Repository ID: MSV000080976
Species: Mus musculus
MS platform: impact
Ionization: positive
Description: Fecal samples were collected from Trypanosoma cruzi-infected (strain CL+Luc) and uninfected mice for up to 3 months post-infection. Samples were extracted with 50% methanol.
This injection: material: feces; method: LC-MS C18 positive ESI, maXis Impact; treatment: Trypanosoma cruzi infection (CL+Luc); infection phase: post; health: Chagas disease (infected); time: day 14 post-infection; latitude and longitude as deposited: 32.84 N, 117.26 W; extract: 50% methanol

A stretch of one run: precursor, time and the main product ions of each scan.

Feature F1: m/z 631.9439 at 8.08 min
mass=630.429;height=156
mass=630.379;height=134
mass=629.440;height=153
mass=628.907;height=172
mass=628.426;height=315
mass=607.369;height=333
mass=605.907;height=236
mass=605.411;height=378
mass=549.323;height=250
mass=505.335;height=156
mass=491.277;height=278
mass=447.291;height=147
mass=433.246;height=315
mass=389.258;height=264
mass=375.203;height=301
mass=371.238;height=144
mass=331.212;height=136
mass=317.163;height=153
mass=313.204;height=188
mass=233.178;height=428
mass=215.167;height=151
mass=186.129;height=189
mass=175.137;height=474
mass=157.127;height=358
mass=117.096;height=999
mass=115.080;height=315
mass=103.044;height=459
mass=87.049;height=161

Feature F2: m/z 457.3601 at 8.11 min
mass=206.132;height=38
mass=205.121;height=107
mass=191.120;height=50
mass=177.095;height=54
mass=166.098;height=60
mass=165.095;height=999
mass=162.027;height=72
mass=161.136;height=70
mass=149.101;height=51
mass=137.098;height=53
mass=135.121;height=76
mass=133.106;height=38
mass=121.105;height=76
mass=107.088;height=39
mass=93.076;height=42

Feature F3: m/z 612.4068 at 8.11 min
mass=610.433;height=206
mass=609.341;height=621
mass=584.403;height=182
mass=583.896;height=773
mass=583.391;height=779
mass=563.352;height=401
mass=506.312;height=258
mass=505.298;height=468
mass=447.258;height=636
mass=429.255;height=218
mass=389.249;height=475
mass=389.221;height=562
mass=371.245;height=279
mass=331.196;height=255
mass=313.202;height=258
mass=279.233;height=251
mass=261.224;height=234
mass=233.177;height=558
mass=184.076;height=262
mass=175.139;height=614
mass=157.124;height=392
mass=157.105;height=330
mass=117.095;height=999
mass=117.058;height=265
mass=115.080;height=194
mass=99.085;height=312
mass=89.064;height=182
mass=81.036;height=179

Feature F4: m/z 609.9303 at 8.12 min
mass=607.422;height=258
mass=606.417;height=255
mass=583.888;height=369
mass=583.392;height=999
mass=563.367;height=269
mass=505.300;height=237
mass=484.347;height=206
mass=448.263;height=175
mass=447.292;height=192
mass=447.256;height=281
mass=390.253;height=186
mass=389.254;height=272
mass=389.221;height=383
mass=371.239;height=197
mass=313.199;height=406
mass=233.177;height=269
mass=186.130;height=240
mass=184.076;height=212
mass=175.136;height=725
mass=175.100;height=219
mass=157.128;height=219
mass=157.108;height=200
mass=131.075;height=173
mass=117.097;height=746
mass=117.061;height=228
mass=115.081;height=238
mass=99.085;height=237
mass=87.050;height=176

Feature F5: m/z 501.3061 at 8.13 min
mass=501.299;height=640
mass=499.342;height=999

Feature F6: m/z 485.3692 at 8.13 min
mass=483.382;height=746
mass=483.264;height=33
mass=482.372;height=148
mass=482.258;height=44
mass=322.283;height=185
mass=321.279;height=999
mass=197.085;height=33
mass=187.079;height=38

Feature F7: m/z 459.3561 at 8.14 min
mass=457.353;height=466
mass=441.341;height=36
mass=413.344;height=59
mass=219.140;height=63
mass=217.127;height=40
mass=206.128;height=38
mass=205.125;height=170
mass=203.113;height=66
mass=201.129;height=40
mass=191.110;height=118
mass=189.131;height=37
mass=179.110;height=30
mass=177.095;height=111
mass=175.117;height=37
mass=166.098;height=116
mass=165.095;height=999
mass=163.116;height=87
mass=162.027;height=35
mass=151.080;height=35
mass=149.137;height=36
mass=149.101;height=95
mass=137.100;height=59
mass=123.120;height=32
mass=109.105;height=57
mass=81.076;height=64

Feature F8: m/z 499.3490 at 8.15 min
mass=497.363;height=999
mass=497.330;height=454
mass=497.285;height=163
mass=496.346;height=86
mass=496.303;height=70
mass=483.341;height=84
mass=482.341;height=67
mass=481.324;height=212
mass=459.298;height=60
mass=95.091;height=57

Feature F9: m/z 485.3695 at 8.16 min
mass=483.382;height=999
mass=482.370;height=55
mass=482.260;height=39
mass=322.285;height=51
mass=321.278;height=207

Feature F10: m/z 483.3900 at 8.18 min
mass=481.367;height=999
mass=481.259;height=400
mass=480.320;height=81
mass=465.375;height=40
mass=454.377;height=39
mass=453.375;height=125
mass=451.354;height=71
mass=399.330;height=65
mass=395.301;height=35
mass=322.289;height=40
mass=321.279;height=261
mass=194.132;height=52
mass=187.040;height=43

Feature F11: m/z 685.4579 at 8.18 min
mass=656.943;height=175
mass=656.442;height=178
mass=652.397;height=168
mass=651.396;height=465
mass=593.356;height=310
mass=563.380;height=173
mass=535.311;height=305
mass=505.336;height=146
mass=477.268;height=451
mass=447.295;height=258
mass=419.231;height=479
mass=389.254;height=342
mass=371.246;height=246
mass=361.185;height=179
mass=331.211;height=198
mass=313.200;height=270
mass=255.160;height=138
mass=233.179;height=328
mass=205.111;height=207
mass=186.129;height=411
mass=175.137;height=757
mass=157.127;height=297
mass=157.109;height=244
mass=117.096;height=999
mass=115.081;height=226
mass=108.091;height=159
mass=103.045;height=252
mass=99.085;height=179

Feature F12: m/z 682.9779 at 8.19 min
mass=681.472;height=148
mass=680.504;height=149
mass=680.443;height=158
mass=679.518;height=207
mass=679.459;height=388
mass=656.439;height=240
mass=651.397;height=374
mass=593.353;height=295
mass=535.312;height=309
mass=477.268;height=331
mass=447.295;height=233
mass=419.225;height=263
mass=389.255;height=319
mass=361.182;height=255
mass=331.212;height=183
mass=313.202;height=172
mass=233.179;height=460
mass=205.109;height=194
mass=186.127;height=162
mass=175.137;height=850
mass=157.126;height=391
mass=157.108;height=205
mass=147.070;height=180
mass=117.096;height=999
mass=115.080;height=222
mass=103.044;height=360
mass=99.085;height=379
mass=87.049;height=195
